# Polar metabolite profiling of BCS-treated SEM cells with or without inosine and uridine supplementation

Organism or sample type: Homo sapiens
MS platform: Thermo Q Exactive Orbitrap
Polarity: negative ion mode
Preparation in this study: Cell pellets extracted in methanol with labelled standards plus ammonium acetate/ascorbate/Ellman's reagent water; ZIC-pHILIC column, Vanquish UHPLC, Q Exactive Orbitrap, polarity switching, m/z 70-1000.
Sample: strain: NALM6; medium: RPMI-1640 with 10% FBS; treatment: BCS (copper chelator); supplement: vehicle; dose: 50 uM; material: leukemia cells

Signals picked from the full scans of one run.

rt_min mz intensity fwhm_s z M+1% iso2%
11.55 700.970 8.4e4 12 - - -
11.55 205.036 8.3e4 15 - - -
11.55 567.065 6.7e4 11 - - -
11.57 604.070 5.7e5 13 1 20 -
11.57 277.056 4.1e5 17 - - -
11.57 360.971 3.7e5 19 - - -
11.57 337.058 2.1e5 21 - - -
11.57 319.048 1.6e5 27 - - -
11.57 378.048 1.1e5 25 - - -
11.57 461.074 7.6e4 14 - - -
11.57 586.992 6.1e4 9 - - -
11.59 108.005 1.8e5 25 - - -
11.59 407.063 8.6e4 19 - - -
11.59 164.029 7.1e4 21 - - -
11.59 359.062 6.5e4 11 - - -
11.59 363.014 5.9e4 7 - - -
11.59 585.076 5.6e4 14 - - -
11.59 143.073 5.5e4 7 - - -
11.59 284.041 5.4e4 7 - - -
11.61 453.088 3.5e5 29 - - -
11.61 321.046 2.9e5 24 - - -
11.61 153.021 9.4e4 65 - - -
11.61 301.531 8.7e4 12 - - -
11.61 365.009 6.7e4 12 - - -
11.61 171.104 6.6e4 15 - - -
11.63 124.000 1.3e6 24 - - -
11.63 456.993 1.4e5 15 - - -
11.63 278.060 7.2e4 9 - - -
11.63 216.020 5.5e4 8 - - -
11.65 201.041 3.9e5 18 - - -
11.65 345.027 7.5e4 8 - - -
11.65 261.062 7.4e4 8 - - -
11.65 93.035 7.3e4 40 - - -
11.65 367.068 6.9e4 30 - - -
11.65 135.022 6.2e4 9 - - -
11.65 411.059 6.1e4 6 - - -
11.67 106.997 1.2e6 6 - - -
11.67 99.009 8.5e5 16 - - -
11.67 421.062 7.7e5 18 1 22 -
11.67 112.990 4.1e5 15 - - -
11.67 297.883 1.6e5 38 - - -
11.67 219.052 1.2e5 19 - - -
11.67 189.005 1.0e5 17 - - -
11.67 116.037 9.0e4 60 - - -
11.67 186.042 6.9e4 7 - - -
11.67 236.998 6.6e4 14 - - -
11.67 322.050 5.1e4 8 - - -
11.67 479.068 4.7e4 8 - - -
11.69 151.995 6.4e5 6 - - -
11.69 469.083 1.5e5 15 - - -
11.69 493.064 1.4e5 8 - - -
11.69 274.057 1.1e5 12 - - -
11.69 331.031 9.7e4 26 - - -
11.69 321.001 9.5e4 31 - - -
11.69 538.086 7.5e4 9 - - -
11.69 175.088 7.1e4 12 - - -
11.69 171.031 6.6e4 24 - - -
11.69 384.057 5.3e4 8 - - -
11.71 335.062 1.7e5 38 - - -
11.71 175.018 1.4e5 41 - - -
11.71 286.919 8.9e4 45 - - -
11.71 454.092 7.9e4 22 - - -
11.71 143.036 5.8e4 18 - - -
11.73 337.041 1.8e6 14 1 12 -
11.73 247.010 1.7e6 14 1 12 -
11.73 359.026 3.5e5 16 - - -
11.73 263.041 3.0e5 27 - - -
11.73 485.022 3.0e5 14 - - -
11.73 297.083 2.2e5 16 - - -
11.73 189.022 2.2e5 28 - - -
11.73 172.959 2.1e5 47 - - -
11.73 365.043 1.9e5 15 - - -
11.73 385.062 1.7e5 14 - - -
11.73 495.080 1.4e5 37 - - -
11.73 291.008 1.0e5 40 - - -
11.73 509.059 9.8e4 40 - - -
11.73 435.078 9.2e4 24 - - -
11.75 559.097 2.6e5 25 - - -
11.75 305.052 1.9e5 18 - - -
11.77 481.977 3.3e5 16 - - -
11.77 305.082 2.7e5 14 - - -
11.77 484.025 1.7e5 15 - - -
11.77 246.002 1.4e5 11 - - -
11.77 227.021 1.0e5 19 - - -
11.77 714.184 8.1e4 8 - - -
11.79 87.009 8.2e5 29 - - -
11.79 98.967 2.0e5 13 - - -
11.79 389.017 1.4e5 11 - - -
11.79 431.046 9.9e4 16 - - -
11.81 402.046 7.3e5 12 - - -
11.81 177.031 2.7e5 18 - - -
11.81 357.027 1.7e5 19 - - -
11.81 235.027 1.3e5 11 - - -
11.81 187.026 1.2e5 15 - - -
11.81 390.068 1.0e5 11 - - -
11.83 197.912 1.2e6 7 - - -
11.83 153.993 4.3e5 12 - - -
11.83 197.960 2.8e5 8 - - -
11.83 369.000 2.7e5 22 - - -
11.83 114.057 1.7e5 6 - - -
11.83 95.014 1.2e5 6 - - -
11.85 460.900 6.9e5 31 - - -
11.85 154.005 6.4e5 21 - - -
11.85 125.008 4.7e5 18 - - -
11.85 98.490 2.9e5 21 - - -
11.85 326.061 1.9e5 9 - - -
11.85 110.001 1.6e5 24 - - -
11.85 201.982 1.4e5 28 - - -
11.87 198.060 1.0e6 8 - - -
11.87 168.985 9.4e5 27 - - -
11.87 135.988 8.4e5 20 - - -
11.87 286.068 6.1e5 13 - - -
11.87 123.988 1.7e5 15 - - -
11.87 124.004 1.5e5 24 - - -
11.88 85.029 1.2e6 20 - - -
11.88 154.998 5.7e5 19 - - -
11.88 96.004 2.6e5 20 - - -
11.88 345.027 1.6e5 13 - - -
11.88 205.160 1.6e5 27 - - -
11.88 197.694 1.5e5 15 - - -
11.90 319.031 1.3e6 19 - - -
11.90 136.995 1.1e6 21 - - -
11.90 138.987 8.5e5 16 - - -
11.90 108.993 5.1e5 22 - - -
11.90 139.995 5.1e5 20 - - -
11.90 154.986 3.6e5 18 - - -
11.90 291.036 2.7e5 44 - - -
11.90 317.936 2.3e5 15 - - -
11.90 340.060 1.7e5 19 - - -
11.90 288.036 1.7e5 21 - - -
11.90 170.996 1.7e5 11 - - -
11.92 73.029 3.3e5 9 - - -
11.92 373.022 2.4e5 14 - - -
11.92 257.031 2.2e5 24 - - -
11.92 94.996 1.8e5 18 - - -
11.92 173.014 1.4e5 12 - - -
11.92 181.993 1.1e5 9 - - -
11.94 197.914 1.5e6 16 - - -
11.94 458.902 1.3e6 33 1 18 -
11.94 197.975 1.3e6 19 - - -
11.94 421.043 7.5e5 14 1 15 -
11.94 107.992 4.9e5 18 - - -
11.94 167.990 4.7e5 24 - - -
11.94 130.024 4.4e5 15 - - -
11.94 511.074 2.6e5 24 - - -
11.94 422.087 2.1e5 14 - - -
11.94 394.951 1.8e5 9 - - -
11.94 367.973 1.7e5 24 - - -
11.94 197.003 1.6e5 11 - - -
11.94 164.019 1.5e5 13 - - -
11.94 400.975 1.4e5 21 - - -
11.96 198.063 1.3e6 15 - - -
11.96 197.911 1.0e6 8 - - -
11.96 197.972 8.2e5 18 - - -
11.96 198.019 4.0e5 9 - - -
11.96 200.994 3.2e5 20 - - -
11.96 153.947 2.9e5 19 - - -
11.96 418.962 2.8e5 13 - - -
11.96 154.048 2.5e5 24 - - -
11.96 146.047 1.7e5 21 - - -
11.96 247.046 1.7e5 24 - - -
11.96 154.982 1.6e5 22 - - -
11.96 154.063 1.6e5 77 - - -
11.96 96.009 1.0e5 30 - - -
11.98 219.969 6.1e5 21 - - -
11.98 197.958 4.7e5 6 - - -
11.98 267.072 3.9e5 13 - - -
11.98 154.007 2.9e5 22 - - -
11.98 504.876 2.3e5 7 - - -
11.98 420.047 2.1e5 13 - - -
11.98 449.057 2.1e5 16 - - -
11.98 109.008 1.7e5 19 - - -
12.00 339.057 1.1e6 19 - - -
12.00 502.877 2.4e5 8 - - -
12.00 155.019 1.7e5 8 - - -
12.00 461.903 1.6e5 15 - - -
12.00 202.036 1.4e5 14 - - -
12.00 259.961 1.2e5 18 - - -
12.00 148.995 1.1e5 14 - - -
12.02 461.057 9.6e5 16 1 23 -
12.02 197.916 4.0e5 18 - - -
12.02 307.031 2.3e5 38 - - -
12.02 219.052 2.3e5 12 - - -
12.02 527.957 2.2e5 12 - - -
12.02 198.066 2.0e5 11 - - -
12.02 123.996 2.0e5 11 - - -
12.02 233.030 1.9e5 13 - - -
12.02 477.069 1.8e5 15 - - -
12.02 378.048 1.7e5 19 - - -
12.02 236.998 1.4e5 14 - - -
12.02 152.998 1.3e5 14 - - -
12.02 406.031 1.3e5 14 - - -
12.04 117.021 7.8e5 93 - - -
12.04 259.046 5.5e5 24 1 24 -
12.04 295.885 2.2e5 58 - - -
12.04 320.034 2.1e5 19 - - -
12.04 251.041 1.8e5 25 - - -
12.04 72.993 1.3e5 13 - - -
12.06 431.047 1.3e5 28 - - -
12.06 156.005 9.2e4 8 - - -
12.06 131.000 8.3e4 26 - - -
12.06 98.956 6.4e4 59 - - -
12.08 479.068 2.1e5 46 - - -
12.08 242.013 1.4e5 31 - - -
12.08 203.020 1.1e5 13 - - -
12.10 128.037 1.7e6 51 - - -
12.10 383.046 3.9e5 21 - - -
12.10 565.098 1.4e5 20 - - -
12.10 116.037 1.3e5 13 - - -
12.10 258.985 1.0e5 32 - - -
12.10 379.006 9.4e4 9 - - -
12.10 403.052 8.9e4 11 - - -
12.10 375.038 8.3e4 12 - - -
12.10 92.027 7.5e4 14 - - -
12.10 164.036 6.9e4 44 - - -
12.12 215.978 4.3e5 33 - - -
12.12 188.983 1.3e5 50 - - -
12.12 248.973 1.2e5 58 - - -
12.12 481.976 8.8e4 21 - - -
12.12 261.061 8.4e4 13 - - -
12.14 171.008 1.3e5 34 - - -
12.14 425.038 9.0e4 11 - - -
12.14 177.041 8.9e4 61 - - -
12.14 251.470 8.3e4 9 - - -
12.14 193.036 7.7e4 17 - - -
12.16 539.069 2.3e5 18 - - -
12.16 385.062 1.6e5 25 - - -
12.16 249.025 1.0e5 15 - - -
12.16 151.982 9.5e4 17 - - -
12.16 212.003 8.6e4 14 - - -
12.16 317.052 7.9e4 31 - - -
12.16 410.914 6.2e4 11 - - -
12.16 259.977 5.8e4 8 - - -
12.16 212.975 5.3e4 17 - - -
12.18 261.025 5.2e5 19 1 12 -
12.18 341.073 2.7e5 17 - - -
12.18 189.041 1.3e5 19 - - -
12.18 198.016 8.7e4 7 - - -
12.18 517.969 8.4e4 11 - - -
12.18 129.094 7.9e4 50 - - -
12.18 263.475 7.3e4 25 - - -
12.18 219.176 7.1e4 21 - - -
12.20 426.057 5.5e5 36 - - -
12.20 538.086 7.6e4 36 - - -
12.22 217.018 1.3e5 24 - - -
12.22 286.919 1.1e5 20 - - -
12.22 116.980 7.9e4 7 - - -
12.22 437.057 6.2e4 21 - - -
12.24 158.995 1.8e5 14 - - -
12.24 297.082 9.3e4 12 - - -
12.26 87.009 7.5e5 40 - - -
12.26 293.015 1.4e5 25 - - -
12.26 134.995 1.2e5 26 - - -
12.26 97.029 7.6e4 23 - - -
12.26 365.994 5.1e4 11 - - -
12.28 112.990 3.8e5 166 - - -
12.28 474.897 1.4e5 19 - - -
12.28 131.084 1.1e5 19 - - -
12.28 323.062 1.1e5 18 - - -
12.28 198.059 8.3e4 10 - - -
12.28 476.895 7.1e4 14 - - -
12.28 144.032 5.5e4 30 - - -
12.28 365.975 4.8e4 15 - - -
12.30 172.026 5.1e5 32 - - -
12.30 516.965 1.8e5 36 - - -
12.30 101.061 5.8e4 17 - - -
12.30 138.966 5.4e4 8 - - -
12.30 157.027 5.3e4 11 - - -
12.30 226.997 5.0e4 8 - - -
12.30 469.083 4.9e4 30 - - -
12.30 235.985 4.7e4 13 - - -
12.30 181.993 4.3e4 35 - - -
12.32 128.037 1.5e6 9 - - -
12.32 427.940 9.5e4 49 - - -
12.32 175.018 8.7e4 26 - - -
12.32 428.933 7.3e4 46 - - -
12.32 210.041 5.8e4 30 - - -
12.32 82.961 4.9e4 14 - - -
12.32 221.031 4.4e4 23 - - -
12.34 99.009 6.3e5 11 - - -
12.34 512.955 2.6e5 31 - - -
12.34 78.959 1.4e5 12 - - -
12.34 381.032 1.3e5 14 - - -
12.34 584.092 1.0e5 24 - - -
12.34 381.985 7.1e4 14 - - -
12.34 454.091 4.0e4 13 - - -
12.36 116.980 8.8e4 14 - - -
12.36 533.078 6.5e4 23 - - -
12.36 425.038 5.8e4 8 - - -
12.36 124.005 4.9e4 12 - - -
12.36 74.994 4.9e4 10 - - -
12.36 134.026 4.4e4 7 - - -
12.38 451.073 3.0e5 43 - - -
12.38 495.080 9.0e4 20 - - -
12.38 378.037 4.7e4 14 - - -
12.38 398.956 4.0e4 13 - - -
12.40 277.056 1.9e5 51 - - -
12.40 467.048 1.2e5 32 - - -
12.40 146.995 7.6e4 21 - - -
12.40 379.052 6.8e4 39 - - -
12.40 174.938 3.7e4 12 - - -
12.40 219.052 3.5e4 13 - - -
12.42 543.951 1.6e6 19 1 26 -
12.42 80.965 8.4e5 27 - - -
12.42 321.046 3.0e5 18 - - -
12.42 315.995 1.8e5 26 - - -
12.42 440.071 1.3e5 14 - - -
12.42 387.057 1.2e5 18 - - -
12.42 463.986 7.8e4 17 - - -
12.42 505.064 7.5e4 20 - - -
12.42 268.046 7.2e4 31 - - -
12.44 271.473 6.1e5 19 2 23 -
12.44 141.021 2.4e5 37 - - -
12.44 565.934 1.3e5 20 - - -
12.44 353.036 1.2e5 18 - - -
12.44 187.099 4.5e4 18 - - -
12.44 516.092 4.3e4 15 - - -
12.46 442.017 2.2e5 20 - - -
12.46 272.471 1.1e5 14 - - -
12.46 90.971 5.9e4 31 - - -
12.46 277.020 4.6e4 27 - - -
12.46 146.026 4.2e4 55 - - -
12.46 172.971 3.7e4 8 - - -
12.46 393.068 3.7e4 12 - - -
12.48 545.950 2.2e5 21 1 28 -
12.48 217.036 1.1e5 74 - - -
12.48 411.048 8.5e4 21 - - -
12.48 157.027 5.1e4 32 - - -
12.48 641.926 5.0e4 19 - - -
12.48 480.070 5.0e4 17 - - -
12.48 395.046 4.6e4 12 - - -
12.48 288.987 3.4e4 10 - - -
12.48 151.052 3.0e4 11 - - -
12.50 99.009 6.7e5 10 - - -
12.50 375.105 7.4e4 8 - - -
12.50 341.015 6.4e4 21 - - -
12.50 259.977 5.4e4 21 - - -
12.50 193.025 5.1e4 42 - - -
12.50 166.045 4.9e4 6 - - -
12.50 183.031 4.7e4 13 - - -
12.50 351.057 4.3e4 18 - - -
12.52 349.041 1.1e6 19 1 16 -
12.52 391.033 6.6e5 41 1 15 -
12.52 345.058 2.1e5 12 - - -
12.52 515.088 1.8e5 26 - - -
12.52 390.036 1.8e5 26 - - -
12.52 240.052 1.0e5 26 - - -
12.52 309.046 9.6e4 32 - - -
12.52 493.064 7.7e4 26 - - -
12.52 585.076 6.5e4 26 - - -
12.52 497.078 5.4e4 30 - - -
12.52 439.073 4.3e4 17 - - -
12.52 393.049 3.4e4 7 - - -
12.52 169.997 3.3e4 11 - - -
12.52 373.041 3.2e4 7 - - -
12.54 356.026 1.6e5 17 - - -
12.54 258.025 1.4e5 23 - - -
12.54 201.005 5.4e4 10 - - -
12.56 127.005 1.2e6 5 - - -
12.56 503.981 3.4e5 26 1 20 -
12.56 297.883 1.7e5 48 - - -
12.56 424.054 7.7e4 49 - - -
12.56 187.997 6.5e4 14 - - -
12.56 180.031 3.6e4 12 - - -
12.56 154.965 3.2e4 14 - - -
12.58 426.937 5.4e5 59 - - -
12.58 159.031 3.4e5 20 - - -
12.58 335.026 1.1e5 35 - - -
12.58 405.067 6.9e4 64 - - -
12.58 243.015 5.6e4 33 - - -
12.58 417.048 5.4e4 8 - - -
12.60 289.020 5.2e5 21 1 14 -
12.60 453.066 1.4e5 14 - - -
12.60 305.051 1.0e5 57 - - -
12.60 537.103 5.7e4 14 - - -
12.60 94.030 4.8e4 36 - - -
12.62 128.037 1.6e6 11 - - -
12.62 89.024 7.4e5 102 - - -
12.62 226.030 1.2e5 12 - - -
12.62 199.026 6.4e4 65 - - -
12.62 313.997 6.2e4 12 - - -
12.62 171.031 5.6e4 59 - - -
12.62 790.941 4.7e4 7 - - -
12.64 245.030 5.1e5 15 1 11 -
12.64 169.015 3.6e5 20 - - -
12.64 231.015 3.3e5 18 - - -
12.64 202.984 7.3e4 38 - - -
12.64 186.042 7.1e4 27 - - -
12.64 244.994 7.1e4 20 - - -
12.64 255.015 5.1e4 18 - - -
12.66 208.977 1.1e5 15 - - -
12.66 347.008 1.0e5 14 - - -
12.66 350.034 7.8e4 21 - - -
12.66 181.015 7.2e4 45 - - -
12.66 286.971 7.2e4 21 - - -
12.66 346.042 5.7e4 19 - - -
12.66 123.903 5.3e4 23 - - -
12.68 303.036 4.6e5 19 - - -
12.68 219.015 2.9e5 21 - - -
12.68 378.037 2.1e5 14 - - -
